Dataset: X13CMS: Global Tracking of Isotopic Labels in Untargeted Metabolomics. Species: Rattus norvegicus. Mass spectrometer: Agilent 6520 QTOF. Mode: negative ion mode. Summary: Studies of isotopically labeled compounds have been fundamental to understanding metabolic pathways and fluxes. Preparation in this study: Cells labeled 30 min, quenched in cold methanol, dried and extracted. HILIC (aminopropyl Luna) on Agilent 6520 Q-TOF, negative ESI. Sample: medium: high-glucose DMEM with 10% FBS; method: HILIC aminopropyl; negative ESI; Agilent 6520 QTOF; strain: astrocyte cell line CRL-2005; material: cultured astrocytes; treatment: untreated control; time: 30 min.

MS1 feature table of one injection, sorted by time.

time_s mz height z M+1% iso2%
1465 368.965 3.2e3 - - -
1466 462.027 8.4e3 - - -
1466 297.032 7.2e3 - - -
1466 302.144 4.3e3 - - -
1466 528.978 2.5e3 - - -
1466 322.954 2.5e3 - - -
1467 150.016 7.5e3 - - -
1467 293.998 5.0e3 - - -
1467 352.989 4.4e3 - - -
1467 460.995 4.4e3 - - -
1467 764.070 2.8e3 - - -
1467 309.978 2.5e3 - - -
1468 317.013 3.8e3 - - -
1470 613.049 5.5e3 - - -
1470 391.977 4.5e3 - - -
1470 445.019 4.5e3 - - -
1470 542.998 2.9e3 - - -
1470 321.054 2.8e3 - - -
1471 340.104 1.0e4 - - -
1471 430.081 9.4e3 - - -
1471 597.076 5.8e3 - - -
1471 144.065 5.5e3 - - -
1471 528.054 3.2e3 - - -
1471 519.986 3.0e3 - - -
1471 503.997 2.8e3 - - -
1471 612.013 2.4e3 - - -
1472 544.026 3.3e3 - - -
1474 278.024 5.5e3 - - -
1474 305.083 4.5e3 - - -
1474 393.005 3.8e3 - - -
1474 339.120 2.8e3 - - -
1474 301.041 2.5e3 - - -
1475 377.032 6.7e3 - - -
1475 314.117 6.0e3 - - -
1475 475.008 4.7e3 - - -
1475 376.000 4.5e3 - - -
1475 354.120 3.8e3 - - -
1476 459.035 4.6e3 - - -
1476 308.094 4.0e3 - - -
1477 361.059 5.1e3 - - -
1477 378.997 3.0e3 - - -
1477 165.991 4.0e3 - - -
1477 572.984 2.4e3 - - -
1478 557.010 3.2e3 - - -
1479 308.014 9.4e3 - - -
1479 323.988 4.2e3 - - -
1479 421.964 2.8e3 - - -
1481 405.990 6.5e3 - - -
1481 224.022 4.9e3 - - -
1482 503.976 2.9e3 - - -
1483 301.092 3.1e3 - - -
1484 292.039 1.0e4 1 16 -
1484 329.995 2.9e3 - - -
1485 390.015 7.4e3 - - -
1486 247.993 3.7e3 - - -
1486 473.978 3.2e3 - - -
1487 374.041 3.0e3 - - -
1487 458.002 2.5e3 - - -
1488 487.994 4.3e3 - - -
1488 503.967 3.0e3 - - -
1488 472.018 2.9e3 - - -
1488 232.019 2.8e3 - - -
1491 132.946 3.5e3 - - -
1492 301.094 2.6e3 - - -
1495 420.942 2.4e3 - - -
1499 224.979 5.4e3 - - -
1502 418.971 7.7e3 - - -
1502 187.001 2.9e3 - - -
1503 116.972 9.2e3 - - -
1503 291.005 4.9e3 - - -
1504 209.003 6.9e3 - - -
1504 376.962 3.9e3 - - -
1504 420.948 2.4e3 - - -
1505 404.959 4.6e3 - - -
1505 516.949 3.0e3 - - -
1506 322.961 4.3e3 - - -
1506 294.959 3.6e3 - - -
1506 500.974 3.3e3 1 24 -
1507 306.980 6.0e3 - - -
1507 255.103 4.1e3 - - -
1507 352.943 3.6e3 - - -
1507 118.968 3.5e3 - - -
1508 336.969 1.1e4 - - -
1508 402.998 6.6e3 1 17 -
1508 388.982 3.4e3 - - -
1508 167.064 2.6e3 - - -
1508 305.021 1.1e4 - - -
1508 236.067 2.5e3 - - -
1508 256.085 2.5e3 - - -
1509 434.946 4.8e3 - - -
1509 278.984 3.6e3 - - -
1509 75.009 2.8e3 - - -
1510 171.026 7.1e3 - - -
1510 236.064 2.9e3 - - -
1511 254.966 5.6e3 - - -
1511 360.986 2.9e3 - - -
1514 387.023 3.3e3 - - -
1517 146.046 4.4e3 - - -
1523 296.120 4.4e3 - - -
1525 295.091 4.1e3 - - -
